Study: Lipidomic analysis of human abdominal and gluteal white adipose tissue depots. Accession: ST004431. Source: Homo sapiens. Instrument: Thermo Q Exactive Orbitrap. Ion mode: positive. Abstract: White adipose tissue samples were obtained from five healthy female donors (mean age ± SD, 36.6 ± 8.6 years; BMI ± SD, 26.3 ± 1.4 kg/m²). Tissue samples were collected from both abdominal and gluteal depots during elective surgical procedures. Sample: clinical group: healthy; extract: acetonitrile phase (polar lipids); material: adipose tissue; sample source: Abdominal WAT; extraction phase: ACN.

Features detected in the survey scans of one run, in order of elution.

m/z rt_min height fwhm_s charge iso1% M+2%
253.1440 1.87 9.3e4 24 - - -
337.2743 1.87 7.7e4 83 - - -
491.3755 1.87 6.3e4 11 - - -
447.8449 1.87 5.1e4 43 - - -
356.2896 1.87 4.8e4 21 - - -
584.5260 1.87 4.4e4 54 - - -
371.3274 1.91 6.2e5 8 - - -
255.2324 1.91 2.9e5 27 - - -
281.1736 1.91 2.8e5 11 - - -
484.3856 1.91 2.3e5 11 - - -
415.3904 1.91 1.8e5 13 - - -
305.2477 1.91 1.0e5 70 - - -
518.3248 1.91 9.6e4 16 - - -
369.3007 1.91 6.7e4 16 - - -
328.2572 1.91 6.1e4 45 - - -
670.5632 1.91 5.0e4 32 - - -
740.6403 1.91 4.8e4 29 - - -
273.1853 1.96 5.2e5 11 - - -
440.3593 1.96 2.3e5 16 - - -
311.2584 1.96 1.9e5 48 - - -
356.3165 1.96 1.6e5 32 - - -
294.8789 1.96 1.5e5 246 - - -
444.3329 1.96 1.0e5 16 - - -
518.3697 1.96 4.5e4 13 - - -
396.3328 2.00 2.9e5 13 - - -
370.2958 2.00 2.6e5 11 - - -
400.3064 2.00 7.3e4 16 - - -
352.3064 2.05 2.5e5 13 - - -
277.2166 2.05 2.2e5 75 - - -
386.3271 2.05 1.1e5 48 - - -
460.3284 2.05 5.8e4 16 - - -
384.3475 2.05 5.7e4 13 - - -
369.1258 2.09 3.9e5 13 - - -
414.1837 2.09 2.9e5 13 - - -
335.2798 2.09 1.4e5 19 - - -
316.3216 2.09 1.3e5 24 - - -
343.2484 2.09 4.7e4 48 - - -
766.5328 2.14 1.7e5 11 - - -
456.1414 2.14 4.7e4 16 - - -
558.4366 2.14 4.4e4 56 - - -
